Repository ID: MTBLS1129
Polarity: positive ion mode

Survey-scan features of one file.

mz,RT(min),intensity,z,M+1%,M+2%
240.965,10.60,7.8e3,-,-,-
785.070,10.60,6.6e3,-,-,-
803.516,10.60,6.3e3,-,-,-
779.050,10.61,2.1e4,-,-,-
463.739,10.61,2.0e4,-,-,-
395.759,10.61,2.0e4,2,43,-
751.048,10.61,2.0e4,-,-,-
717.586,10.61,1.9e4,-,-,-
577.520,10.61,1.9e4,-,-,-
753.537,10.61,1.9e4,-,-,-
702.544,10.61,1.8e4,-,-,-
394.749,10.61,1.7e4,2,48,-
386.759,10.61,1.7e4,-,-,-
731.601,10.61,1.7e4,-,-,-
797.622,10.61,1.7e4,-,-,-
728.523,10.61,1.7e4,-,-,-
767.547,10.61,1.6e4,-,-,-
740.526,10.61,1.6e4,-,-,-
838.625,10.61,1.5e4,-,-,-
426.321,10.61,1.4e4,2,55,-
361.272,10.61,1.4e4,-,-,-
477.755,10.61,1.4e4,-,-,-
405.788,10.61,1.4e4,2,38,-
764.055,10.61,1.4e4,-,-,-
410.761,10.61,1.4e4,2,37,-
391.252,10.61,1.3e4,-,-,-
750.037,10.61,1.2e4,-,-,-
380.266,10.61,1.1e4,2,36,-
339.219,10.61,1.1e4,-,-,-
425.784,10.61,1.1e4,-,-,-
497.197,10.61,1.1e4,-,-,-
736.586,10.61,1.1e4,-,-,-
707.538,10.61,1.1e4,-,-,-
777.543,10.61,1.1e4,-,-,-
336.221,10.61,1.0e4,-,-,-
422.759,10.61,9.9e3,-,-,-
762.028,10.61,9.5e3,-,-,-
382.750,10.61,9.1e3,-,-,-
385.278,10.61,8.7e3,-,-,-
766.055,10.61,8.6e3,-,-,-
775.035,10.61,8.3e3,-,-,-
806.083,10.61,8.1e3,-,-,-
784.063,10.61,8.0e3,-,-,-
346.259,10.61,7.8e3,-,-,-
369.741,10.61,7.6e3,-,-,-
387.273,10.61,7.5e3,2,61,-
360.220,10.61,7.0e3,-,-,-
417.794,10.61,6.8e3,-,-,-
218.911,10.61,6.7e3,-,-,-
599.498,10.61,6.7e3,-,-,-
422.227,10.61,6.6e3,-,-,-
611.540,10.61,6.6e3,-,-,-
360.848,10.61,6.5e3,-,-,-
199.951,10.61,6.4e3,-,-,-
484.288,10.61,6.1e3,-,-,-
416.790,10.61,6.0e3,-,-,-
786.065,10.61,5.8e3,-,-,-
763.048,10.61,5.7e3,-,-,-
384.287,10.61,5.7e3,-,-,-
520.340,10.61,5.6e3,-,-,-
773.057,10.61,5.6e3,-,-,-
404.286,10.61,4.9e3,-,-,-
379.758,10.61,4.8e3,-,-,-
526.291,10.61,4.6e3,-,-,-
365.265,10.61,4.6e3,-,-,-
788.048,10.61,4.4e3,-,-,-
737.437,10.61,4.0e3,-,-,-
626.515,10.61,3.5e3,-,-,-
689.556,10.61,2.0e4,1,46,-
627.534,10.61,1.9e4,1,43,24
343.287,10.61,1.5e4,2,49,-
242.913,10.61,1.2e4,-,-,-
377.741,10.61,1.1e4,-,-,-
408.770,10.61,1.0e4,-,-,-
143.981,10.61,9.8e3,-,-,-
605.550,10.61,8.2e3,-,-,-
822.636,10.61,7.7e3,-,-,-
383.786,10.61,6.8e3,-,-,-
456.761,10.61,4.4e3,-,-,-
549.487,10.61,3.8e3,-,-,-
623.501,10.61,3.5e3,-,-,-
373.753,10.61,3.1e3,-,-,-
575.501,10.62,2.1e4,1,44,-
407.754,10.62,2.0e4,-,-,-
476.314,10.62,1.4e4,-,-,-
248.900,10.62,1.2e4,-,-,-
347.817,10.62,1.1e4,-,-,-
335.162,10.62,1.1e4,-,-,-
472.736,10.62,1.1e4,-,-,-
408.262,10.62,9.8e3,-,-,-
420.765,10.62,9.8e3,-,-,-
288.920,10.62,8.8e3,-,-,-
407.253,10.62,8.6e3,-,-,-
421.227,10.62,7.9e3,-,-,-
370.249,10.62,6.5e3,-,-,-
379.752,10.62,6.2e3,-,-,-
246.864,10.62,5.5e3,-,-,-
484.730,10.62,4.5e3,-,-,-
402.727,10.62,3.7e3,-,-,-
479.717,10.62,3.1e3,-,-,-
